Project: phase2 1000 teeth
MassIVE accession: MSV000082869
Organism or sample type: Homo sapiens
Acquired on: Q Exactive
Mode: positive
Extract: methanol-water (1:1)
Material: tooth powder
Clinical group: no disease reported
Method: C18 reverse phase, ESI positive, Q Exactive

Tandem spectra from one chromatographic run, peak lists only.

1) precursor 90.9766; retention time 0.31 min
Product m/z:
79.0180,80.0346,81.0333,87.0363,90.9767
rel_int:
17,9,8,7,100

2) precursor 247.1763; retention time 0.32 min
Product m/z:
112.0869,118.0862,130.0974
rel_int:
10,100,46

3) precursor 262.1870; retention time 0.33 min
Product m/z:
86.0601,118.0862,128.0818,145.1083
rel_int:
15,56,15,100

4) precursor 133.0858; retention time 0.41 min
Product m/z:
86.0966,87.0998,89.0597,133.0859
rel_int:
21,92,100,7

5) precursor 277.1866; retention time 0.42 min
Product m/z:
101.0597,118.0861,160.1080
rel_int:
10,100,71

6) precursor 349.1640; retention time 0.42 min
Product m/z:
173.0784,199.0746,331.1533,349.1642
rel_int:
25,14,9,100

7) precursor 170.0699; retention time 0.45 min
Product m/z:
89.0597,90.0630,91.0228,91.0637,95.0250,104.0306,109.0750,113.0359,119.0016,126.0437,135.0903,148.0568,153.1010,163.0277,170.0699
rel_int:
36,9,7,27,5,100,3,89,5,16,6,44,32,11,65

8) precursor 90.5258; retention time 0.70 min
Product m/z:
79.0180,88.0232
rel_int:
100,50

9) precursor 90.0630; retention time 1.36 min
Product m/z:
79.0181,88.0233,90.0630
rel_int:
100,44,23

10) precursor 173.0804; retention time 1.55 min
Product m/z:
79.0544,81.0700,85.0649,99.0440,99.0804,109.0648,127.0753,155.0702,173.0791
rel_int:
4,28,7,13,36,45,100,11,54

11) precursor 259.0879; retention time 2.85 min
Product m/z:
159.0205,181.0411,201.0461,219.0569,259.0879
rel_int:
7,6,32,100,76

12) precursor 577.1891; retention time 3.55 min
Product m/z:
159.0206,185.0514,203.0619,219.0570,255.1700,269.0724,273.1807,289.0981,289.1344
rel_int:
4,22,54,100,3,4,3,34,38
